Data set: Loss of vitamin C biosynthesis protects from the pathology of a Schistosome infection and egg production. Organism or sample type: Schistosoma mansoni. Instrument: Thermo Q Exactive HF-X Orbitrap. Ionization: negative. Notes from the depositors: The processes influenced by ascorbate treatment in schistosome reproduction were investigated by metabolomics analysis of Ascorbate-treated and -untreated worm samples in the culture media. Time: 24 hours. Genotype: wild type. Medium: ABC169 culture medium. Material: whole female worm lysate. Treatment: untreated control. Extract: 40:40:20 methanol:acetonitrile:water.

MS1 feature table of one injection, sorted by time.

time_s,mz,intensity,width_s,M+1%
410,404.114,1.1e5,22,-
410,282.778,1.1e5,22,-
411,145.062,5.2e5,7,-
411,114.034,4.2e5,19,-
411,246.110,3.4e5,8,-
411,330.919,2.6e5,16,-
411,285.271,2.6e5,52,-
411,232.925,2.5e5,5,-
411,258.921,2.3e5,30,-
411,170.836,1.7e5,13,-
411,119.947,1.7e5,15,-
411,152.884,1.6e5,8,-
411,268.801,1.5e5,23,-
411,332.916,1.3e5,15,-
411,227.165,1.1e5,36,-
412,208.935,1.8e6,11,-
412,210.932,7.0e5,11,-
412,376.119,4.3e5,8,-
412,203.023,2.1e5,18,-
412,114.936,1.9e5,36,-
412,198.954,1.8e5,13,-
412,246.047,1.7e5,13,-
412,209.934,1.5e5,10,-
412,168.796,1.3e5,11,-
412,191.067,1.1e5,16,-
414,130.957,1.1e6,15,-
414,173.831,6.9e5,7,18
414,216.099,6.9e5,7,-
414,132.954,3.5e5,15,-
414,89.009,3.1e5,13,-
414,140.986,1.9e5,18,-
414,270.798,1.3e5,8,-
414,257.925,1.2e5,8,-
414,418.112,1.1e5,8,-
414,252.942,1.1e5,18,-
415,371.137,5.7e5,8,10
415,370.140,1.8e5,6,-
415,170.792,1.7e5,11,-
415,218.986,1.2e5,13,-
415,327.181,1.2e5,16,-
